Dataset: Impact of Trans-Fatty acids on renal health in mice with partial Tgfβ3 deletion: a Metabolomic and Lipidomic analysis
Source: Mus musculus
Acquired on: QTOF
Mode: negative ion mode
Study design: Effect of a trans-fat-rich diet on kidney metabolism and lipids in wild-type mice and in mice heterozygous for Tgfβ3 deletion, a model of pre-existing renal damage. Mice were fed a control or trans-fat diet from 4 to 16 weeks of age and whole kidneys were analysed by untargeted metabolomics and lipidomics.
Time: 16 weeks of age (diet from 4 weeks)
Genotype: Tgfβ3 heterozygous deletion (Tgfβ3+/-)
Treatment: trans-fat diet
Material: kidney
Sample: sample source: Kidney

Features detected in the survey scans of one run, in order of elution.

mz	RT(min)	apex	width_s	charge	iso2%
896.499	12.43	2.0e3	26	-	-
842.497	12.43	1.7e3	31	-	-
831.509	12.43	1.6e3	28	1	-
1029.466	12.43	1.5e3	30	-	-
906.537	12.43	1.5e3	28	1	-
891.493	12.43	1.2e3	27	-	-
1031.469	12.43	1.0e3	36	-	-
961.479	12.44	2.9e3	28	1	53
861.544	12.44	1.9e3	26	1	69
982.456	12.44	1.8e3	31	-	-
1451.138	12.44	1.5e3	17	1	-
814.105	12.44	1.1e3	285	-	-
791.590	12.44	1.1e3	27	-	-
680.058	12.46	3.7e3	254	1	41
775.533	12.46	3.6e3	53	-	-
951.526	12.46	3.4e3	34	1	22
847.490	12.46	2.9e3	22	1	-
946.505	12.46	2.3e3	24	-	-
805.524	12.46	1.7e3	29	-	-
1050.443	12.46	1.2e3	31	1	-
843.516	12.48	3.4e3	42	-	-
764.555	12.48	3.1e3	25	-	-
755.078	12.48	2.4e3	259	-	-
914.470	12.48	2.3e3	24	-	-
897.493	12.48	2.1e3	28	1	41
1028.461	12.48	1.4e3	28	-	-
910.478	12.48	1.0e3	32	1	-
1450.133	12.49	1.8e3	17	-	-
890.488	12.49	1.7e3	25	-	-
889.497	12.49	1.3e3	27	-	-
1009.421	12.49	1.2e3	27	-	-
600.520	12.49	1.2e3	14	-	-
984.465	12.49	1.0e3	36	-	-
915.476	12.51	3.9e3	27	1	-
820.519	12.51	3.8e3	34	-	-
960.475	12.51	3.5e3	30	-	-
808.508	12.51	2.5e3	28	1	-
568.495	12.51	1.9e3	12	1	-
829.500	12.51	1.6e3	30	-	-
598.502	12.51	1.5e3	13	-	-
864.490	12.51	1.0e3	13	-	-
1013.496	12.53	1.5e3	28	1	-
947.504	12.53	1.2e3	28	-	-
754.076	12.54	3.2e3	262	-	-
607.040	12.54	2.2e3	175	-	-
818.560	12.56	1.3e3	31	-	-
68.996	12.56	1.0e3	84	-	-
888.493	12.58	1.2e3	32	-	-
265.972	12.59	2.5e3	254	-	-
172.991	12.64	1.1e3	206	-	-
533.022	12.66	2.5e3	246	-	-
888.122	12.66	1.6e3	105	-	-
822.537	12.68	3.0e3	18	1	-
444.021	12.68	1.1e3	240	-	-
310.965	12.69	2.1e3	254	-	-
256.953	12.71	1.1e3	95	-	-
773.524	12.73	2.0e3	38	-	-
292.983	12.74	1.3e3	43	-	-
608.039	12.78	1.7e3	152	-	-
804.479	12.83	1.7e3	31	-	-
180.899	12.84	1.2e3	68	-	-
839.503	12.84	1.0e3	21	-	-
949.502	12.84	9.7e2	22	-	-
875.147	12.86	1.1e3	110	-	-
386.983	12.86	1.1e3	119	-	-
818.516	12.91	1.1e3	39	-	-
401.975	12.91	9.9e2	223	-	-
901.506	12.93	1.3e3	26	-	-
977.021	12.96	1.4e3	13	2	-
110.981	12.96	1.1e3	10	-	-
935.594	12.96	1.0e3	24	1	-
926.507	12.98	1.9e3	21	-	-
122.931	12.98	9.6e2	36	-	-
916.530	13.01	1.2e3	46	-	-
836.539	13.01	9.6e2	27	-	-
925.504	13.03	3.5e3	18	-	-
752.535	13.03	1.4e3	33	-	-
341.109	13.03	9.7e2	159	-	-
957.443	13.04	9.5e2	17	1	-
160.842	13.08	1.2e3	67	-	-
310.931	13.08	9.9e2	49	-	-
832.545	13.09	1.8e3	40	-	-
892.524	13.11	2.0e3	9	-	-
810.517	13.11	1.3e3	10	1	-
598.008	13.11	1.1e3	68	-	-
164.929	13.13	9.6e2	47	-	-
104.929	13.14	9.7e2	53	-	-
694.481	13.16	2.0e3	17	1	-
248.963	13.16	1.3e3	65	-	-
288.935	13.16	1.2e3	34	-	-
129.976	13.16	9.7e2	37	-	-
873.158	13.19	1.3e3	73	-	-
369.012	13.19	1.0e3	58	-	-
936.515	13.19	1.0e3	31	-	-
376.950	13.19	9.4e2	40	-	-
806.542	13.23	1.9e3	15	1	-
768.499	13.23	1.3e3	22	-	-
158.892	13.23	9.8e2	112	-	-
898.559	13.24	3.7e3	23	1	-
296.992	13.24	9.7e2	66	-	-
868.533	13.26	2.8e3	44	-	-
854.495	13.26	2.1e3	21	-	-
893.086	13.26	1.7e3	95	-	-
894.083	13.28	1.9e3	101	-	-
473.400	13.29	1.2e3	57	-	-
734.535	13.29	1.1e3	46	-	-
842.567	13.29	9.7e2	12	-	-
235.926	13.31	2.4e3	84	-	-
150.963	13.31	1.1e3	59	-	-
129.867	13.31	9.5e2	45	-	-
855.498	13.33	1.2e3	25	-	-
818.566	13.33	1.2e3	19	-	-
758.534	13.33	1.1e3	36	-	-
942.545	13.34	1.7e3	25	1	-
877.542	13.34	1.3e3	8	-	-
889.124	13.34	1.3e3	119	1	-
892.086	13.36	2.2e3	93	-	-
689.495	13.36	2.2e3	26	-	-
874.146	13.36	1.4e3	107	-	-
896.081	13.36	9.8e2	76	-	-
832.501	13.38	1.3e3	15	-	-
117.931	13.38	1.1e3	179	-	-
161.894	13.38	1.0e3	28	-	-
952.104	13.38	9.6e2	67	1	-
812.539	13.38	9.5e2	32	-	-
869.535	13.39	3.1e3	26	-	-
784.548	13.39	1.8e3	31	-	-
756.075	13.41	1.8e3	131	-	-
841.552	13.41	1.3e3	6	-	-
756.477	13.41	1.1e3	28	-	-
896.599	13.41	1.1e3	10	-	-
895.082	13.43	1.3e3	75	2	-
755.464	13.43	1.2e3	10	-	-
829.494	13.43	1.2e3	15	-	-
652.475	13.44	3.9e3	14	1	-
661.369	13.44	2.9e3	14	1	66
679.431	13.44	2.2e3	15	1	-
749.415	13.44	1.9e3	11	1	-
682.502	13.44	1.6e3	14	-	-
626.475	13.44	1.3e3	13	-	-
797.533	13.46	1.9e3	31	-	-
669.404	13.46	9.9e2	13	-	-
763.367	13.46	9.7e2	9	-	-
765.521	13.48	1.9e3	18	-	-
877.510	13.48	1.4e3	18	-	-
745.424	13.48	1.0e3	5	-	-
665.451	13.49	2.4e3	14	-	-
243.890	13.51	1.3e3	92	-	-
158.892	13.51	1.0e3	15	-	-
877.563	13.53	9.9e2	20	-	-
1112.729	13.54	1.2e3	12	1	-
954.496	13.54	1.1e3	51	-	-
142.897	13.56	1.1e3	62	-	-
761.568	13.58	3.6e3	25	-	-
813.490	13.58	1.5e3	24	-	-
122.931	13.58	1.2e3	22	-	-
785.551	13.58	1.1e3	31	-	-
219.968	13.59	2.2e3	251	-	-
330.953	13.59	9.8e2	8	-	-
912.517	13.61	2.6e3	24	1	-
924.482	13.61	1.2e3	25	-	-
791.588	13.61	1.2e3	19	-	-
990.464	13.61	1.1e3	30	1	80
906.502	13.61	1.1e3	24	-	-
953.498	13.63	1.9e3	26	-	-
927.518	13.63	1.5e3	20	1	-
201.896	13.63	1.1e3	140	-	-
907.532	13.64	3.1e3	20	1	-
1013.032	13.64	1.3e3	13	1	-
990.029	13.66	3.5e3	12	2	-
822.537	13.66	2.4e3	19	-	-
922.480	13.66	1.8e3	36	1	-
976.425	13.66	1.1e3	33	-	-
1035.461	13.66	9.7e2	20	-	-
905.111	13.68	2.0e3	88	1	-
221.025	13.68	1.6e3	132	-	-
832.517	13.69	1.4e3	13	-	-
207.975	13.69	9.9e2	184	-	-
1019.498	13.69	9.8e2	34	1	-
966.468	13.69	9.7e2	41	1	-
908.435	13.71	2.6e3	30	1	40
199.900	13.71	2.4e3	104	-	-
105.014	13.71	2.3e3	71	-	-
907.430	13.71	2.1e3	14	-	-
996.490	13.71	2.0e3	18	-	-
1064.475	13.71	1.3e3	18	1	-
814.558	13.71	1.1e3	13	-	-
986.533	13.73	3.2e3	14	1	22
898.484	13.73	2.3e3	50	1	-
1013.527	13.73	2.0e3	15	-	-
352.858	13.73	1.2e3	19	-	-
982.452	13.73	1.1e3	19	1	-
904.112	13.74	3.9e3	121	-	-
951.518	13.74	3.8e3	20	1	-
1027.508	13.74	2.4e3	16	1	-
840.531	13.74	2.1e3	14	1	62
1054.518	13.74	1.1e3	12	1	-
998.492	13.76	1.4e3	14	1	-
902.545	13.78	2.8e3	37	1	-
997.494	13.78	1.1e3	45	-	-
859.434	13.78	9.9e2	17	-	-
980.510	13.79	2.9e3	38	1	28
1048.497	13.79	1.1e3	42	-	-
812.482	13.79	1.0e3	8	-	-
376.927	13.81	9.7e2	49	-	-
915.450	13.83	9.4e2	32	-	-
836.480	13.84	1.6e3	20	-	-
850.484	13.84	1.3e3	28	1	70
925.441	13.86	1.2e3	16	1	-
948.490	13.88	2.8e3	33	-	-
952.424	13.88	2.3e3	20	1	40
951.419	13.88	1.6e3	20	-	-
838.434	13.88	1.3e3	13	1	-
303.233	13.89	1.6e3	21	-	-
942.469	13.89	1.5e3	30	1	-
950.492	13.91	2.1e3	36	-	-
868.465	13.91	2.0e3	18	1	48
872.475	13.91	1.4e3	24	1	-
255.233	13.91	1.0e3	82	-	-
872.552	13.93	3.4e3	32	-	-
867.539	13.94	3.6e3	24	-	-
972.490	13.94	2.4e3	30	-	-
937.609	13.94	1.8e3	13	1	-
1040.479	13.94	1.4e3	32	1	75
794.530	13.94	1.4e3	32	-	-
833.555	13.94	1.1e3	9	-	-
965.524	13.94	1.0e3	39	-	-
736.549	13.96	3.8e3	34	1	-
110.983	13.96	2.0e3	133	-	-
759.502	13.96	1.7e3	32	-	-
744.542	13.96	1.1e3	25	-	-
873.553	13.98	1.0e3	26	-	-
1000.042	13.99	1.3e3	12	1	-
933.517	13.99	1.2e3	32	-	-
1003.510	14.01	3.1e3	31	-	-
878.528	14.01	2.7e3	20	1	-
832.557	14.01	1.8e3	20	1	-
949.493	14.01	1.8e3	34	-	-
1061.472	14.01	1.1e3	36	-	-
808.545	14.03	1.8e3	8	-	-
973.494	14.03	1.6e3	29	-	-
123.005	14.03	1.2e3	153	-	-
152.979	14.03	9.9e2	28	-	-
683.442	14.04	1.5e3	9	-	-
159.982	14.04	1.0e3	67	-	-
962.534	14.06	3.8e3	31	1	-
584.525	14.06	3.2e3	12	1	-
816.533	14.06	2.4e3	29	1	-
804.479	14.06	2.3e3	23	1	-
1004.511	14.06	1.9e3	30	-	-
1016.478	14.06	1.5e3	36	1	-
696.497	14.08	2.7e3	38	1	-
854.527	14.08	2.5e3	33	1	-
163.923	14.08	2.3e3	83	-	-
940.537	14.08	1.7e3	32	-	-
1030.520	14.08	1.4e3	28	1	-
989.508	14.08	1.1e3	26	-	-
108.989	14.08	1.0e3	65	-	-
758.497	14.09	3.7e3	30	-	-
979.507	14.09	3.5e3	33	-	-
974.492	14.09	2.0e3	37	1	-
932.514	14.11	1.9e3	34	-	-
1024.503	14.11	1.1e3	45	-	-
957.514	14.11	1.1e3	56	-	-
894.083	14.11	1.0e3	27	-	-
874.143	14.11	9.6e2	11	-	-
1007.531	14.13	1.4e3	36	1	-
911.526	14.13	1.4e3	14	-	-
1085.472	14.13	1.2e3	31	-	-
963.134	14.13	1.1e3	85	-	-
1018.482	14.13	1.1e3	33	-	-
921.613	14.14	2.5e3	20	1	-
939.536	14.14	2.4e3	34	-	-
837.552	14.14	2.1e3	16	-	-
165.939	14.14	2.0e3	78	-	-
910.615	14.14	1.4e3	16	1	-
733.546	14.14	1.3e3	12	-	-
1068.489	14.14	1.0e3	34	-	-
481.972	14.14	9.6e2	16	-	-
900.574	14.16	2.4e3	16	1	-
1013.049	14.16	1.1e3	9	2	-
460.001	14.16	1.0e3	27	-	-
341.108	14.16	9.9e2	16	-	-
819.542	14.18	2.4e3	32	1	-
798.563	14.18	2.0e3	14	1	-
707.442	14.18	1.6e3	18	1	-
254.935	14.18	1.3e3	28	-	-
352.861	14.18	1.1e3	19	-	-
964.134	14.18	1.0e3	30	-	-
1001.510	14.18	1.0e3	34	-	-
253.919	14.19	2.5e3	133	-	-
235.926	14.19	1.8e3	34	-	-
166.866	14.19	1.0e3	23	-	-
307.856	14.19	1.0e3	19	-	-
828.094	14.21	3.2e3	11	-	-
838.502	14.21	2.4e3	23	1	-
1006.521	14.21	1.6e3	66	-	-
858.560	14.23	3.3e3	19	-	-
962.135	14.23	1.6e3	33	-	-
993.484	14.23	1.1e3	35	-	-
352.854	14.23	1.1e3	12	-	-
948.152	14.23	1.0e3	91	-	-
1002.440	14.24	1.2e3	12	1	-
534.019	14.24	1.1e3	14	-	-
1024.931	14.24	1.1e3	215	-	-
934.451	14.26	2.9e3	14	1	50
918.472	14.26	1.3e3	25	1	-
933.446	14.28	2.4e3	13	-	-
295.992	14.28	1.2e3	11	-	-
128.877	14.28	1.0e3	13	-	-
944.561	14.29	2.4e3	22	1	-
986.468	14.29	1.2e3	4	-	-
715.574	14.29	1.1e3	12	-	-
225.006	14.31	1.2e3	9	-	-
922.500	14.33	1.2e3	27	-	-
672.497	14.34	3.7e3	23	1	18
782.568	14.34	1.4e3	29	-	-
992.481	14.34	1.4e3	41	-	-
870.482	14.34	1.0e3	22	-	-
150.010	14.36	1.3e3	124	-	-
887.455	14.36	1.3e3	28	-	-
916.450	14.36	1.1e3	47	-	-
914.533	14.38	3.8e3	33	1	27
923.497	14.38	1.3e3	32	-	-
888.446	14.39	1.3e3	47	1	-
955.508	14.41	3.3e3	30	1	-
876.498	14.41	2.3e3	26	1	-
789.627	14.41	1.3e3	10	-	-
858.517	14.41	1.1e3	7	-	-
970.497	14.41	1.0e3	28	-	-
885.448	14.43	2.6e3	24	-	-
927.495	14.43	2.3e3	29	1	-
909.520	14.43	1.1e3	11	-	-
850.494	14.44	1.2e3	38	-	-
886.451	14.46	3.0e3	23	-	-
769.546	14.46	2.1e3	37	-	-
980.444	14.46	1.4e3	30	-	-
1023.438	14.46	1.2e3	26	-	-
907.446	14.46	1.1e3	26	-	-
965.490	14.46	9.4e2	23	-	-
1045.935	14.48	2.1e3	284	-	-
951.456	14.48	1.7e3	17	-	-
895.474	14.49	3.4e3	27	1	21
894.481	14.49	3.1e3	28	-	-
978.440	14.49	3.1e3	28	-	-
926.496	14.49	3.0e3	31	-	-
976.501	14.49	1.6e3	43	-	-
1037.476	14.49	1.1e3	40	-	-
872.494	14.49	1.0e3	16	-	-
912.518	14.51	2.8e3	25	1	-
864.449	14.51	1.9e3	27	1	-
878.505	14.51	1.8e3	25	1	-
941.476	14.51	1.5e3	26	1	-
941.523	14.51	1.0e3	31	-	-
862.498	14.53	2.9e3	28	1	38
977.434	14.53	2.3e3	27	-	-
968.484	14.53	2.0e3	30	-	-
951.466	14.53	1.6e3	26	1	-
962.467	14.53	1.5e3	31	1	-
898.500	14.54	2.8e3	26	1	-
303.233	14.54	1.9e3	24	-	-
953.442	14.54	1.7e3	32	1	-
946.492	14.54	9.8e2	29	-	-
979.443	14.56	1.9e3	31	-	-
913.459	14.56	1.8e3	29	-	-
1046.427	14.56	1.2e3	29	-	-
969.489	14.58	1.5e3	34	-	-
908.448	14.58	1.5e3	21	-	-
818.548	14.58	1.4e3	35	-	-
849.500	14.58	9.7e2	25	-	-
281.248	14.59	1.1e3	19	-	-
914.453	14.61	1.8e3	28	1	-
1000.942	14.63	1.2e3	222	-	-
904.541	14.64	1.3e3	28	-	-
859.573	14.64	1.2e3	18	-	-
980.936	14.66	2.9e3	352	-	-
964.546	14.66	1.8e3	46	-	-
975.509	14.66	1.0e3	47	-	-
991.036	14.68	2.6e3	13	2	-
846.437	14.68	1.9e3	22	-	-
1029.520	14.68	1.8e3	39	-	-
786.519	14.68	1.2e3	40	-	-
877.489	14.68	1.1e3	33	-	-
1014.040	14.68	1.0e3	11	2	-
199.900	14.68	9.8e2	19	-	-
891.437	14.69	2.2e3	12	-	-
831.501	14.69	2.0e3	22	-	-
1005.522	14.69	1.8e3	33	-	-
842.547	14.69	1.5e3	32	-	-
858.524	14.69	1.5e3	7	-	-
989.549	14.69	1.4e3	33	-	-
893.549	14.69	1.3e3	29	-	-
960.437	14.69	1.1e3	11	-	-
892.444	14.71	2.8e3	14	-	-
880.537	14.71	1.2e3	34	-	-
977.520	14.71	1.1e3	35	1	-
882.489	14.73	2.2e3	15	-	-
898.562	14.73	1.9e3	33	-	-
965.547	14.73	1.2e3	34	-	-
830.500	14.74	3.6e3	20	-	-
